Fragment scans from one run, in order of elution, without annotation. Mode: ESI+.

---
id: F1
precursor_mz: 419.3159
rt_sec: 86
mz_values: [149.0252, 419.3119]
intensity_values: [86, 100]

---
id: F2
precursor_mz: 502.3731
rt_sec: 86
mz_values: [85.1039, 88.0781, 88.1146, 111.0432, 119.0839, 121.0586, 121.0678, 133.0833, 133.1008, 135.0797, 165.0940, 171.1124, 189.1629, 209.1168, 216.0651, 247.2020, 281.1447, 291.2338, 359.2010, 361.2732, 415.2036, 443.2789, 467.2878, 485.2728, 485.2863, 485.2997, 485.3431, 502.3702]
intensity_values: [3, 7, 28, 3, 18, 5, 6, 13, 5, 18, 10, 5, 15, 13, 6, 5, 5, 8, 24, 32, 23, 7, 2, 5, 18, 5, 62, 100]

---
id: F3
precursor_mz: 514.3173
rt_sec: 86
mz_values: [100.1086, 119.0868, 135.0816, 454.1388, 514.3117]
intensity_values: [7, 12, 6, 12, 100]

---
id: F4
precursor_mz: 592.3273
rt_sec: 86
mz_values: [91.0592, 119.0859, 133.0663, 279.1254, 413.1860, 532.3165, 547.2667, 592.3221]
intensity_values: [3, 17, 8, 16, 12, 6, 38, 100]

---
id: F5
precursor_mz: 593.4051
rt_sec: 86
mz_values: [69.0713, 87.0475, 89.0604, 119.0836, 120.0889, 133.0672, 133.0858, 151.0964, 177.1014, 279.1320, 280.1162, 283.1706, 309.2787, 331.1729, 353.3201, 371.2342, 375.2889, 377.1916, 414.1933, 419.2209, 443.7574, 531.1091, 548.2784, 567.3751, 575.8868, 576.3935, 584.8856, 593.4022]
intensity_values: [2, 3, 7, 24, 12, 5, 13, 8, 3, 2, 2, 18, 43, 9, 2, 2, 2, 6, 7, 7, 2, 8, 55, 57, 72, 13, 13, 100]

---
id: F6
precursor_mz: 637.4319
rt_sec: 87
mz_values: [59.0635, 89.0582, 133.0845, 177.1108, 221.1233, 309.2820, 517.3575, 577.1731, 619.8967, 619.9205]
intensity_values: [3, 16, 10, 22, 25, 100, 19, 40, 21, 31]

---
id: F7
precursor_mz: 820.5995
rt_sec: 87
mz_values: [89.0645, 133.0887, 177.1131, 309.1909, 397.2309, 489.2180, 635.3915, 760.3491, 820.5942]
intensity_values: [1, 3, 4, 4, 1, 5, 14, 2, 100]

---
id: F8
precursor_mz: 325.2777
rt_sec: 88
mz_values: [133.0650, 247.0757]
intensity_values: [100, 68]

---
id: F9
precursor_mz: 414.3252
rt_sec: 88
mz_values: [59.0655, 71.0870, 88.1151, 100.1144, 119.0815, 121.0700, 133.0615, 133.0735, 165.0900, 247.2121, 263.1317, 271.1521, 313.1459, 369.1204, 397.1920, 397.2089, 397.2437, 397.2982, 414.3298]
intensity_values: [6, 3, 20, 5, 13, 1, 11, 7, 10, 3, 8, 8, 5, 8, 31, 18, 8, 24, 100]

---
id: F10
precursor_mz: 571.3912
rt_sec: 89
mz_values: [89.0613, 243.1227, 309.2757, 545.3475, 553.8728, 553.8961, 562.8809, 571.3902]
intensity_values: [13, 5, 15, 32, 33, 8, 18, 100]

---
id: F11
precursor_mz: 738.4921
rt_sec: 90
mz_values: [133.0851, 184.0762, 309.2822, 676.9559]
intensity_values: [12, 10, 100, 26]

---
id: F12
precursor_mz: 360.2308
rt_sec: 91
mz_values: [88.1136, 105.0349, 121.1025, 163.0748, 214.9561, 343.1054, 343.1228, 343.1518, 343.1607, 343.1685, 360.2291]
intensity_values: [3, 22, 2, 71, 8, 9, 8, 11, 5, 8, 100]

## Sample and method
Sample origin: Homo sapiens
Sample: material: white adipose tissue; treatment: vehicle control (untreated); method: positive ion mode
Project: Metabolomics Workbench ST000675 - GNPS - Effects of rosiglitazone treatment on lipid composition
